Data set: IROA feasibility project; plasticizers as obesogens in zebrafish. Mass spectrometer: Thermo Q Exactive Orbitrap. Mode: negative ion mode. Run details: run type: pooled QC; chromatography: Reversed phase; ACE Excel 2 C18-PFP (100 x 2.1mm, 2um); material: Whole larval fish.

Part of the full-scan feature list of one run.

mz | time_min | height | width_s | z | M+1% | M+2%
197.068 | 6.30 | 2.6e5 | 2 | 1 | 8 | -
92.025 | 6.30 | 1.3e5 | 1 | - | - | -
174.059 | 6.31 | 2.8e5 | 3 | 1 | 10 | 5
416.084 | 6.32 | 2.0e5 | 2 | 1 | 20 | 6
348.070 | 6.32 | 8.7e4 | 2 | 1 | 17 | -
394.075 | 6.32 | 8.4e4 | 2 | 1 | 16 | -
89.075 | 6.32 | 1.1e5 | 1 | - | - | -
88.899 | 6.33 | 7.9e4 | 1 | - | - | -
159.066 | 6.35 | 2.0e5 | 3 | 1 | 8 | -
89.075 | 6.36 | 9.4e4 | 4 | - | - | -
88.899 | 6.36 | 8.3e4 | 3 | - | - | -
92.025 | 6.36 | 1.2e5 | 2 | - | - | -
233.029 | 6.38 | 9.4e4 | 2 | 1 | 8 | -
92.025 | 6.39 | 1.1e5 | 1 | - | - | -
210.077 | 6.40 | 8.6e4 | 2 | 1 | 14 | -
240.928 | 6.41 | 6.6e4 | 55 | - | - | -
257.078 | 6.43 | 7.2e4 | 2 | - | - | -
173.045 | 6.45 | 2.8e5 | 2 | 1 | 8 | -
88.965 | 6.45 | 7.6e4 | 12 | - | - | -
205.072 | 6.47 | 7.9e4 | 2 | 1 | 7 | -
256.973 | 6.48 | 6.5e4 | 3 | - | - | -
219.088 | 6.48 | 8.9e4 | 2 | 1 | 11 | -
109.029 | 6.49 | 1.3e5 | 4 | 1 | 7 | -
174.059 | 6.49 | 2.6e5 | 2 | - | - | -
217.119 | 6.49 | 1.0e5 | 3 | - | - | -
86.024 | 6.50 | 7.1e4 | 98 | - | - | -
147.066 | 6.50 | 2.3e5 | 2 | 1 | 7 | -
211.083 | 6.50 | 8.9e4 | 2 | - | - | -
92.007 | 6.51 | 6.5e4 | 13 | - | - | -
195.053 | 6.51 | 6.5e4 | 2 | - | - | -
190.051 | 6.51 | 3.9e5 | 2 | 1 | 11 | -
253.083 | 6.51 | 1.7e5 | 3 | 1 | 13 | -
156.067 | 6.51 | 8.3e4 | 16 | 1 | 12 | -
158.082 | 6.51 | 7.3e4 | 3 | - | - | -
246.008 | 6.51 | 4.5e5 | 3 | 1 | 10 | 3
275.065 | 6.51 | 1.4e5 | 3 | 1 | 16 | -
204.124 | 6.53 | 7.5e4 | 2 | - | - | -
196.062 | 6.54 | 6.7e4 | 2 | - | - | -
219.088 | 6.55 | 2.5e5 | 2 | 1 | 9 | -
126.905 | 6.55 | 1.4e5 | 3 | - | - | -
